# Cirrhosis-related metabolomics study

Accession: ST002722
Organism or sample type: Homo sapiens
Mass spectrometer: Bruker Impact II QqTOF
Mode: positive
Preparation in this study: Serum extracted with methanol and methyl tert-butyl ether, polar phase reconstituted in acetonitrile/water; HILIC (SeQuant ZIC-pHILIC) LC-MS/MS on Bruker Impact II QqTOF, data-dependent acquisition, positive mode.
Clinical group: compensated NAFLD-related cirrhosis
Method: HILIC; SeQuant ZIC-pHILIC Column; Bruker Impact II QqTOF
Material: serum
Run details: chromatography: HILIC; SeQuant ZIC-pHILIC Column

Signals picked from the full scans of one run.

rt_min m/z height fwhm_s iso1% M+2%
29.90 102.129 4.7e2 12 - -
29.94 227.202 5.1e2 7 - -
29.95 229.199 5.2e2 29 - -
29.95 72.081 6.4e2 26 - -
29.95 496.341 6.0e2 22 - -
29.95 433.239 5.2e2 7 - -
29.96 227.166 7.0e2 8 - -
29.96 314.271 6.2e2 5 - -
29.96 79.076 5.6e2 13 - -
29.96 255.196 5.0e2 4 - -
29.98 145.133 5.4e2 13 - -
29.98 211.168 4.7e2 4 - -
30.03 136.060 4.6e2 6 - -
30.03 664.459 4.3e2 8 - -
30.05 107.968 6.0e2 3 - -
30.05 241.217 5.8e2 4 - -
30.05 420.334 4.7e2 4 - -
30.06 331.287 4.6e2 8 - -
30.08 114.091 1.1e3 22 - -
30.08 123.055 7.1e2 7 - -
30.08 388.260 4.3e2 10 - -
30.09 283.228 5.3e2 16 - -
30.09 199.168 5.1e2 5 - -
30.09 496.344 4.1e2 6 - -
30.11 339.329 6.3e2 20 - -
30.11 281.249 4.6e2 8 - -
30.11 211.170 7.1e2 12 - -
30.11 212.094 6.1e2 16 - -
30.12 91.055 5.7e2 20 - -
30.14 283.264 1.1e3 110 - -
30.14 269.249 9.8e2 12 - -
30.14 147.112 6.9e2 8 - -
30.16 664.455 5.4e2 6 - -
30.16 314.273 4.4e2 4 - -
30.21 403.093 5.9e2 16 - -
30.21 331.286 5.1e2 5 - -
30.21 128.070 4.0e2 4 - -
30.22 251.989 5.6e2 7 - -
30.23 199.096 5.5e2 11 - -
30.25 135.101 9.7e2 27 - -
30.25 144.101 6.7e2 10 - -
30.25 171.100 5.8e2 16 - -
30.25 241.180 5.3e2 7 - -
30.26 197.153 4.9e2 11 - -
30.29 329.213 4.8e2 8 - -
30.30 227.200 6.1e2 4 - -
30.30 664.461 5.4e2 7 - -
30.30 368.068 4.4e2 14 - -
30.32 163.074 4.8e2 9 - -
30.32 696.929 4.7e2 10 - -
30.35 325.313 8.7e2 42 - -
30.38 128.071 6.1e2 9 - -
30.38 628.375 5.4e2 15 - -
30.38 269.247 9.0e2 12 - -
30.38 91.055 5.9e2 10 - -
30.38 281.249 5.2e2 7 - -
30.41 115.112 1.1e3 24 - -
30.41 155.107 5.1e2 5 - -
30.42 172.132 5.6e2 13 - -
30.42 241.180 5.3e2 12 - -
30.42 388.257 5.2e2 5 - -
30.42 141.113 4.4e2 7 - -
30.43 420.332 8.7e2 30 - -
30.44 128.081 5.3e2 5 - -
30.46 681.486 1.3e3 47 - -
30.46 255.232 8.8e2 39 - -
30.47 311.296 1.4e3 89 - -
30.47 241.217 6.2e2 19 - -
30.47 109.076 4.8e2 10 - -
30.47 199.168 4.1e2 8 - -
30.50 128.081 5.3e2 5 - -
30.51 359.318 6.9e2 18 - -
30.51 115.072 5.8e2 8 - -
30.51 696.925 5.7e2 7 - -
30.51 163.132 5.6e2 13 - -
30.51 89.061 5.0e2 6 - -
30.52 124.086 7.4e2 8 - -
30.52 130.086 6.1e2 13 - -
30.52 345.207 5.1e2 15 - -
30.53 126.054 6.7e2 8 - -
30.56 102.129 6.9e2 8 - -
30.57 433.244 7.0e2 30 - -
30.57 210.087 5.4e2 11 - -
30.57 283.229 6.7e2 21 - -
30.60 255.197 4.6e2 6 - -
30.60 211.168 6.8e2 10 - -
30.61 147.112 6.9e2 80 - -
30.61 329.213 6.1e2 19 - -
30.61 311.260 5.3e2 10 - -
30.61 128.070 5.0e2 10 - -
30.63 251.186 5.6e2 9 - -
30.63 368.069 4.7e2 4 - -
30.66 191.163 1.9e3 113 - -
30.66 475.146 3.9e2 4 - -
30.68 91.055 6.7e2 25 - -
30.68 172.133 5.8e2 21 - -
30.70 115.070 7.6e2 22 - -
30.70 113.060 5.4e2 19 - -
30.71 723.939 8.0e2 19 - -
30.71 282.101 7.5e2 30 - -
30.71 128.080 6.6e2 9 - -
30.72 109.076 5.9e2 8 - -
30.72 628.379 5.4e2 10 - -
30.72 391.285 4.2e2 5 - -
30.72 315.235 5.9e2 8 - -
30.74 681.485 1.2e3 13 - -
30.74 145.132 6.9e2 15 - -
30.74 163.131 4.5e2 16 - -
30.76 420.330 5.8e2 13 - -
30.79 239.149 4.8e2 8 - -
30.79 255.232 7.2e2 27 - -
30.80 102.129 6.7e2 20 - -
30.80 126.055 4.5e2 8 - -
30.81 269.213 7.2e2 14 - -
30.84 144.101 5.9e2 39 - -
30.84 347.199 4.4e2 8 - -
30.85 210.086 6.7e2 17 - -
30.88 359.320 6.5e2 8 - -
30.88 229.198 5.7e2 13 - -
30.89 130.086 6.1e2 23 - -
30.89 433.241 5.4e2 7 - -
30.92 388.257 7.8e2 65 - -
30.92 146.080 7.3e2 29 - -
30.92 255.195 4.8e2 15 - -
30.92 89.060 4.7e2 9 - -
30.93 241.215 6.3e2 11 - -
30.93 144.981 5.5e2 11 - -
30.96 115.087 5.7e2 16 - -
30.96 227.199 4.8e2 9 - -
30.97 73.065 7.5e2 3 - -
30.99 283.265 1.1e3 116 - -
30.99 117.090 6.1e2 10 - -
30.99 211.169 5.8e2 17 - -
31.00 137.070 5.4e2 5 - -
31.01 403.095 1.1e3 107 - -
31.01 340.038 5.7e2 8 - -
31.01 419.316 4.1e2 4 - -
31.01 432.280 6.8e2 36 - -
31.01 115.073 4.8e2 8 - -
31.02 420.327 5.1e2 5 - -
31.05 681.487 1.1e3 35 - -
31.05 696.931 1.1e3 27 - -
31.05 723.940 7.3e2 48 - -
31.05 433.242 6.8e2 14 - -
31.07 628.379 7.6e2 26 - -
31.07 199.168 5.2e2 15 - -
31.07 126.055 4.4e2 10 - -
31.08 663.457 1.1e3 78 - -
31.11 297.281 1.1e3 70 - -
31.14 144.101 6.4e2 9 - -
31.14 251.990 6.3e2 36 - -
31.16 150.090 1.6e3 33 - -
31.16 297.244 8.7e2 108 - -
31.16 344.232 7.7e2 13 - -
31.16 115.070 7.1e2 6 - -
31.16 368.068 5.0e2 39 - -
31.17 152.081 5.9e2 11 - -
31.17 286.240 4.3e2 9 - -
31.19 211.169 8.1e2 26 - -
31.19 109.077 6.6e2 18 - -
31.20 391.289 6.7e2 24 - -
31.20 185.153 5.8e2 14 - -
31.20 210.087 5.4e2 4 - -
31.22 130.063 4.9e2 8 - -
31.22 241.181 4.8e2 18 - -
31.25 561.315 5.8e2 21 - -
31.27 345.208 7.8e2 25 - -
31.27 283.228 4.3e2 7 - -
31.31 325.312 8.7e2 41 - -
31.31 73.065 6.8e2 5 - -
31.31 241.217 5.2e2 12 - -
31.31 199.168 3.9e2 11 - -
31.32 311.296 1.3e3 24 - -
31.32 296.119 4.6e2 5 - -
31.32 255.195 4.4e2 5 - -
31.33 154.060 7.5e2 6 - -
31.33 340.038 6.1e2 15 - -
31.34 89.061 7.0e2 14 - -
31.34 404.101 4.3e2 5 - -
31.36 113.060 8.7e2 23 - -
31.44 130.085 8.5e2 32 - -
31.44 91.055 8.1e2 41 - -
31.44 419.317 6.3e2 7 - -
31.44 682.490 4.8e2 13 - -
31.45 315.234 9.9e2 49 - -
31.49 109.077 1.1e3 10 - -
31.51 416.215 8.9e2 11 - -
31.51 152.081 5.2e2 15 - -
31.54 696.928 7.5e2 37 - -
31.54 73.066 6.4e2 14 - -
31.54 102.129 5.5e2 12 - -
31.55 561.313 5.4e2 12 - -
31.56 269.248 1.1e3 4 - -
31.56 255.233 7.8e2 32 - -
31.57 420.334 8.6e2 27 - -
31.61 344.229 7.5e2 26 - -
31.61 137.070 4.5e2 8 - -
31.62 101.061 4.9e2 8 - -
31.64 364.048 6.3e2 50 - -
31.64 368.071 6.0e2 8 - -
31.64 239.149 5.8e2 20 - -
31.64 419.318 3.7e2 5 - -
31.65 136.061 7.2e2 93 - -
31.65 115.086 4.3e2 4 - -
31.67 663.460 9.7e2 34 - -
31.68 128.070 8.5e2 64 - -
31.70 663.454 1.0e3 11 - -
31.70 229.199 6.1e2 44 - -
31.71 110.060 5.0e2 13 - -
31.71 185.152 4.0e2 4 - -
31.72 251.186 5.6e2 14 - -
31.75 432.282 5.8e2 8 - -
31.75 388.255 5.6e2 5 - -
31.76 664.462 5.8e2 39 - -
31.76 199.168 5.2e2 8 - -
31.76 89.061 4.7e2 7 - -
31.79 282.102 1.2e3 59 - -
31.79 102.129 8.1e2 28 - -
31.79 115.087 6.7e2 15 - -
31.79 113.060 6.6e2 6 - -
31.79 137.070 5.6e2 6 - -
31.82 296.119 5.5e2 9 - -
31.82 561.311 4.3e2 11 - -
31.86 126.065 5.0e2 13 - -
31.86 476.309 5.6e2 9 - -
31.86 241.217 4.8e2 7 - -
31.90 251.991 7.2e2 11 - -
31.90 376.345 7.1e2 31 - -
31.91 345.208 6.0e2 22 - -
31.94 185.152 5.7e2 8 - -
31.94 124.038 4.6e2 5 - -
31.95 269.213 7.0e2 38 - -
31.95 211.169 6.3e2 8 - -
31.96 255.233 6.0e2 13 - -
31.96 388.252 5.3e2 6 - -
31.96 137.070 5.1e2 11 - -
31.96 123.081 3.9e2 3 - -
31.96 297.244 8.1e2 96 - -
31.96 340.037 5.0e2 6 - -
31.98 210.087 6.8e2 29 - -
31.98 153.064 6.2e2 11 - -
31.98 432.283 5.5e2 4 - -
31.98 391.285 5.1e2 8 - -
32.01 329.214 8.9e2 44 - -
32.01 682.490 5.6e2 8 - -
32.02 723.941 6.9e2 42 - -
32.03 229.200 6.3e2 5 - -
32.03 251.989 5.8e2 24 - -
32.03 168.072 4.1e2 3 - -
32.04 154.060 8.4e2 61 - -
32.04 210.090 5.6e2 6 - -
32.04 348.313 5.6e2 4 - -
32.06 136.061 8.3e2 65 - -
32.06 696.929 7.8e2 71 - -
32.08 241.217 5.9e2 9 - -
32.08 211.169 5.3e2 6 - -
32.10 347.199 8.1e2 156 - -
32.10 119.087 5.6e2 12 - -
32.10 432.281 4.3e2 11 - -
32.11 388.259 4.6e2 11 - -
32.12 682.494 6.0e2 18 - -
32.13 73.066 5.3e2 12 - -
32.17 239.149 5.7e2 19 - -
32.17 147.112 5.7e2 8 - -
32.19 382.085 4.6e2 10 - -
32.19 126.055 6.0e2 35 - -
32.19 325.313 6.0e2 30 - -
32.19 211.169 5.7e2 9 - -
32.19 163.074 4.5e2 8 - -
32.22 109.076 7.9e2 18 - -
32.22 388.254 5.8e2 12 - -
32.22 344.228 5.3e2 13 - -
32.22 364.047 4.8e2 11 - -
32.26 115.087 7.5e2 55 - -
32.26 255.232 6.2e2 19 - -
32.27 89.061 6.4e2 22 - -
32.30 296.118 5.5e2 13 - -
32.30 123.081 5.2e2 20 - -
32.30 561.311 5.0e2 12 - -
32.30 101.060 4.4e2 13 - -
32.32 137.070 6.9e2 9 - -
32.32 315.235 1.4e3 17 - -
32.32 416.218 1.1e3 69 - -
32.32 110.061 6.8e2 28 - -
32.32 119.087 5.5e2 12 - -
32.37 628.377 6.7e2 60 - -
32.37 171.100 6.1e2 43 - -
32.37 227.200 5.3e2 22 - -
32.39 325.311 5.9e2 16 - -
32.40 244.192 5.5e2 26 - -
32.40 181.071 5.1e2 19 - -
32.42 229.199 5.2e2 12 - -
32.42 185.152 4.1e2 19 - -
32.43 91.055 8.9e2 8 - -
32.43 255.196 4.1e2 11 - -
32.45 172.133 7.4e2 19 - -
32.45 682.488 6.3e2 19 - -
32.47 73.066 5.8e2 19 - -
32.51 113.060 7.4e2 30 - -
32.51 251.186 7.0e2 46 - -
32.54 251.990 7.2e2 24 - -
32.54 340.037 7.1e2 29 - -
32.54 391.291 4.9e2 16 - -
32.54 211.171 4.3e2 10 - -
32.57 311.297 9.1e2 33 - -
32.57 723.935 5.3e2 17 - -
32.57 382.085 4.7e2 11 - -
32.58 432.283 6.1e2 15 - -
32.62 329.214 8.4e2 34 - -
32.62 269.248 7.2e2 41 - -
32.62 376.344 6.8e2 40 - -
32.62 89.060 5.6e2 7 - -
32.63 345.208 7.4e2 46 - -
32.63 117.091 5.1e2 17 - -
32.63 124.039 4.4e2 12 - -
32.64 339.347 7.9e2 100 - -
32.64 296.118 6.3e2 23 - -
32.68 171.138 4.6e2 15 - -
32.70 240.055 6.2e2 44 - -
32.70 364.050 5.6e2 28 - -
32.72 159.064 6.7e2 43 - -
32.74 426.218 4.5e2 6 - -
32.74 419.318 5.0e2 24 - -
32.76 663.457 1.3e3 129 - -
32.76 682.492 5.0e2 16 - -
32.78 168.071 5.7e2 11 - -
32.78 309.230 5.2e2 21 - -
32.80 144.982 5.2e2 14 - -
32.80 331.226 5.0e2 10 - -
32.82 124.040 5.7e2 8 - -
32.83 345.209 6.2e2 12 - -
32.85 213.147 5.0e2 8 - -
32.85 382.086 4.7e2 8 - -
32.85 172.133 4.6e2 24 - -
32.87 152.081 7.9e2 66 - -
32.87 200.163 5.4e2 8 - -
32.87 244.191 5.0e2 14 - -
32.88 348.314 5.5e2 8 - -
32.91 696.927 6.8e2 5 - -
32.91 137.071 5.4e2 5 - -
32.91 89.072 4.2e2 12 - -
32.91 89.061 6.1e2 22 - -
32.91 171.100 5.1e2 6 - -
32.91 227.165 4.5e2 7 - -
32.92 297.281 8.5e2 129 - -
32.95 344.230 8.5e2 93 - -
32.95 211.169 6.5e2 20 - -
32.95 664.456 6.2e2 12 - -
32.95 255.233 5.6e2 35 - -
32.97 181.071 7.8e2 33 - -
32.97 391.288 5.8e2 49 - -
33.01 696.931 7.3e2 42 - -
33.01 239.150 6.1e2 42 - -
33.06 155.106 5.2e2 24 - -
33.06 113.071 4.4e2 9 - -
33.10 682.490 7.3e2 12 - -
33.10 312.207 3.6e2 16 - -
33.11 251.186 6.0e2 18 - -
33.11 229.199 5.6e2 19 - -
33.11 86.061 4.1e2 16 - -
33.12 159.064 6.2e2 14 - -
33.12 211.169 5.0e2 19 - -
33.12 382.087 4.6e2 5 - -
33.14 101.060 5.8e2 15 - -
33.14 200.164 4.6e2 15 - -
33.15 241.216 4.0e2 8 - -
33.18 102.129 8.7e2 27 - -
33.18 340.038 6.4e2 61 - -
33.19 376.345 1.1e3 37 - -
33.19 115.087 6.8e2 23 - -
33.19 113.060 6.4e2 15 - -
33.19 348.314 5.8e2 14 - -
33.22 664.464 8.2e2 29 - -
33.22 283.264 8.1e2 28 - -
33.22 368.069 7.4e2 110 - -
33.23 269.214 6.9e2 7 - -
33.23 255.232 4.6e2 4 - -
33.29 329.213 1.0e3 44 - -
33.29 171.101 6.4e2 12 - -
33.29 124.040 6.0e2 63 - -
33.30 244.191 6.6e2 31 - -
33.34 163.132 6.5e2 31 - -
33.35 339.348 8.1e2 19 - -
33.35 168.069 5.9e2 11 - -
33.35 325.314 5.3e2 15 - -
33.35 561.319 5.3e2 6 - -
33.40 297.244 6.9e2 20 - -
33.44 723.942 6.9e2 53 - -
33.44 199.169 5.8e2 17 - -
33.45 251.188 4.7e2 12 - -
33.46 251.990 8.4e2 80 - -
33.46 664.461 7.8e2 21 - -
33.46 126.055 7.2e2 109 - -
33.46 73.066 6.0e2 16 - -
33.46 269.213 4.6e2 10 - -
33.49 110.061 8.2e2 18 - -
33.49 283.267 5.9e2 7 - -
33.50 388.257 5.5e2 11 - -
33.53 239.148 6.3e2 47 - -
33.53 251.184 5.6e2 13 - -
